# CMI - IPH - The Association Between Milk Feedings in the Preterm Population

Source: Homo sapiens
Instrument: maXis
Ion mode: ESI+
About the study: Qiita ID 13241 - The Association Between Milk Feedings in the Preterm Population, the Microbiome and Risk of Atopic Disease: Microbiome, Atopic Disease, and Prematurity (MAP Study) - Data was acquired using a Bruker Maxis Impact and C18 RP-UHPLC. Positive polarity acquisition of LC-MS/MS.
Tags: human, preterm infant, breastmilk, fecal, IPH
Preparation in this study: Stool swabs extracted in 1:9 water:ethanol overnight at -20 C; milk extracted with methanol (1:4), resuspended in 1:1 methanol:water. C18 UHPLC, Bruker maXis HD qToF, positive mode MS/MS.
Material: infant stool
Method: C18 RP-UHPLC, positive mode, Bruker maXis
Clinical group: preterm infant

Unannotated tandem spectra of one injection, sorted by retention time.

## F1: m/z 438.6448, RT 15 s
strong (>30%): 263.0604 245.0508 138.0543
medium (5-30%): 246.0515 203.0388 168.0646 161.0286 144.0647 143.0194 126.0540

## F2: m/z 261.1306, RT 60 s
strong (>30%): 261.1303
medium (5-30%): 217.0746 199.0648 181.0510 180.0917 171.0837 143.1068 131.0012 127.0506 125.0953

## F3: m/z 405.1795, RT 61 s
strong (>30%): 245.0693 217.0740 199.0641
medium (5-30%): 263.0793 246.0724 235.0848 227.0585 218.0751 200.0682 181.0531

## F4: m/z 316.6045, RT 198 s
strong (>30%): 149.0596 105.0336
medium (5-30%): 150.0631 106.0378 98.9745
weak (<5%): 249.1102 187.0762 181.0512 110.9756 95.0488

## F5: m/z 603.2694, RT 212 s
strong (>30%): 415.1637 263.0804 245.0695
medium (5-30%): 433.1734 416.1674 281.0906 264.0832 227.0591
weak (<5%): 417.1675 246.0733

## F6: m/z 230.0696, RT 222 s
strong (>30%): 215.0221 197.0118 149.0594 105.0336
medium (5-30%): 179.0012 165.9946 160.9913 150.0629 77.0393
weak (<5%): 163.0267

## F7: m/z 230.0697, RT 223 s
strong (>30%): 149.0593 105.0336
medium (5-30%): 215.0223 197.0120 179.0003 160.9909 106.0372 77.0392
weak (<5%): 147.9846 100.9902

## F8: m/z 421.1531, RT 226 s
strong (>30%): 247.0853 229.0736 211.0644
medium (5-30%): 421.1506 419.2281 249.0434 233.0763 197.0121 149.0593 131.0018

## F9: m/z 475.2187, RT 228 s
strong (>30%): 229.0970 184.0753
medium (5-30%): 297.1497 279.1349 267.1179 233.0800 230.1000 185.0782 183.0917 130.0662

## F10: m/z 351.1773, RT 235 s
strong (>30%): 351.1776 333.2031 235.0938
medium (5-30%): 349.2020 349.1580 335.2268 277.1051 263.2061 251.1271 215.0236

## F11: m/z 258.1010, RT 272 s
strong (>30%): 105.0335
medium (5-30%): 215.0216 197.0119 179.0010 163.0750 160.9901 106.0373
weak (<5%): 211.0251 164.0778 77.0391

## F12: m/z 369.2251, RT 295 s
strong (>30%): 281.1351 209.1143
medium (5-30%): 367.2098 367.1725 323.1855 285.0990 179.1048 165.0894 137.0959 130.9998

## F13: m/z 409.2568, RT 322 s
strong (>30%): 409.2537
medium (5-30%): 407.2432 281.1352 247.0897 223.0930 209.0794 139.0046 129.0679 107.0488 95.0489

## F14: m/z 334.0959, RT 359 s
strong (>30%): 149.0596 105.0336
medium (5-30%): 215.0227 197.0118 179.0014 160.9911 150.0629
weak (<5%): 285.0644 267.0534 106.0370

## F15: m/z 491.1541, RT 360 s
strong (>30%): 475.1068 334.0959 149.0596 105.0336
medium (5-30%): 476.1099 389.0909 371.0804 335.0987 215.0225 197.0122

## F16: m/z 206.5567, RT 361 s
strong (>30%): 197.0124 179.0015 160.9924 105.0336
medium (5-30%): 184.0034 165.9933 147.9825 116.9991 95.0526 77.0399

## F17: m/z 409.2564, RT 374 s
strong (>30%): 321.1669
medium (5-30%): 409.2534 368.2821 322.1696 177.1276 169.0473
weak (<5%): 407.2379 369.2808 294.2410 293.1719

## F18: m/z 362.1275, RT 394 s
strong (>30%): 163.0749 105.0335
medium (5-30%): 215.0228 164.0785 106.0362
weak (<5%): 197.0119 179.0008 160.9912 123.0820 91.0540

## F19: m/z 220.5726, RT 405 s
strong (>30%): 215.0232 197.0116 179.0016 160.9908 105.0336
medium (5-30%): 202.0148 184.0029 165.9946 147.9837 77.0391

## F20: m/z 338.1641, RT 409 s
strong (>30%): 163.0748 105.0338
medium (5-30%): 294.2433 215.0243 197.0109 179.0012 160.9891
weak (<5%): 321.2405 295.2441 281.1055

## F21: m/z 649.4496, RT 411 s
strong (>30%): 649.4501
medium (5-30%): 365.1360
weak (<5%): 647.4324 366.1392 353.1774 337.2027 337.1068 311.1467 307.1483 163.0755

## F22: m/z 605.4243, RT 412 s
strong (>30%): 605.4236
medium (5-30%): 365.1368
weak (<5%): 603.4116 366.1411 267.1624 265.1049 261.1088 163.0749 137.0588 131.0706

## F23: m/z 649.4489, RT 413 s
strong (>30%): 649.4500
medium (5-30%): 365.1369
weak (<5%): 647.4321 366.1402 338.1087 337.2055 337.1038 309.1659 261.1038 221.1142

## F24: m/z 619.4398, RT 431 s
strong (>30%): 619.4397
medium (5-30%): 540.0057
weak (<5%): 558.0157 477.9889 475.9932 455.9883 415.9725 413.9778 393.9710 331.9540

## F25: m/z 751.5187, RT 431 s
strong (>30%): 751.5184

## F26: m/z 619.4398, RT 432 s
strong (>30%): 619.4398
weak (<5%): 558.0154 540.0063 477.9900 475.9947 455.9869 415.9727 413.9790 393.9713 331.9538

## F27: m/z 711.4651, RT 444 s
strong (>30%): 711.4664 708.4955
medium (5-30%): 709.5004
weak (<5%): 707.4912 528.3317 385.1761 365.1349 355.2793 133.0848 123.0426

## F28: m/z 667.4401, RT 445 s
strong (>30%): 667.4400 664.4702
medium (5-30%): 665.4724
weak (<5%): 664.4048 663.4679 365.1371 355.2837 337.1050 193.0882 133.0863

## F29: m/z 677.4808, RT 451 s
strong (>30%): 677.4813
medium (5-30%): 365.1346 337.1052
weak (<5%): 366.1436 338.1042 209.0781 193.0821 137.0559 123.0816 123.0406

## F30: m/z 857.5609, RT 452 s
strong (>30%): 857.5599
weak (<5%): 855.5908 854.5888 853.5854 278.2193 277.2144 233.1893 223.0958 137.0570 123.0427

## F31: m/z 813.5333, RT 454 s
strong (>30%): 813.5334
weak (<5%): 811.5710 810.5629 809.5640 223.0950 195.1008 184.0725 131.0682 123.0414

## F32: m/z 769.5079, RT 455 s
strong (>30%): 769.5078
weak (<5%): 767.5422 767.4601 766.5376 765.5385 211.0934

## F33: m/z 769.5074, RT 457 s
strong (>30%): 769.5077
weak (<5%): 767.5418 766.5302 765.5354 425.2151 211.0917 197.0772 195.0984 184.0745 123.0412

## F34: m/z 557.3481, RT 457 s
strong (>30%): 557.3475
medium (5-30%): 554.8346 554.3381 495.2501 451.2305 407.2013 121.0649
weak (<5%): 181.0827 165.0931 123.0404

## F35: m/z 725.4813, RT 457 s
strong (>30%): 725.4813
medium (5-30%): 722.5086
weak (<5%): 723.5133 365.1349 255.1200 237.1079 223.0941 181.0830 163.0731 123.0412

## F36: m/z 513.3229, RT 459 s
strong (>30%): 513.3211
medium (5-30%): 510.8160 510.3108 495.2619 451.2277 407.2052 123.0427 121.0634
weak (<5%): 511.3255 137.0574

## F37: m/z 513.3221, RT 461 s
strong (>30%): 513.3206
medium (5-30%): 510.8145 510.3145 495.2550 452.2307 451.2273 197.0784 181.0826 123.0424 121.0647

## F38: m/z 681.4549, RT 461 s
strong (>30%): 681.4553
medium (5-30%): 365.1371 337.1035
weak (<5%): 679.4823 678.4862 341.1564 338.1060 195.1004 137.0607 123.0416

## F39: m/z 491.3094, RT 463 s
strong (>30%): 491.3087
medium (5-30%): 489.3555 489.3105 488.7997 488.3678 488.3032 211.0952 209.0767 149.1354 121.0644

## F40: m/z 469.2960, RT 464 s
strong (>30%): 469.2946
medium (5-30%): 467.2881 466.7846 466.2860 209.0797 181.0863 177.0905 123.0827 123.0410 121.0636

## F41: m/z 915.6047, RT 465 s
strong (>30%): 915.6035
weak (<5%): 911.6364 311.1402 278.2195 277.2146 209.0807 197.0787 195.0985 151.0738 123.0408

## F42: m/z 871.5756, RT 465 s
strong (>30%): 871.5765
weak (<5%): 868.6151 867.6006 277.2163 233.1897 195.0981 181.0847 137.0589 123.0424

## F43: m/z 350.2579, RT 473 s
strong (>30%): 331.2162 313.2044 149.0128 131.0012
medium (5-30%): 332.2207 295.1941 223.0476 167.0222 112.0278 85.1027

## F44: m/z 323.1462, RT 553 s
strong (>30%): 323.1442 321.1950 321.1282 256.2631 235.1305 121.1017 86.0968
medium (5-30%): 267.1144 251.1263 137.0979

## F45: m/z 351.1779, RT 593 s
strong (>30%): 351.1777 349.1964 293.1413 284.2945 121.1033 109.0651
medium (5-30%): 217.1175 181.0817 147.1154 123.1199

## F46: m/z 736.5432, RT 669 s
strong (>30%): 74.0972
medium (5-30%): 329.1549 323.1439 255.1192 209.0786 197.0771 193.0829 181.0814 137.0576 123.0411
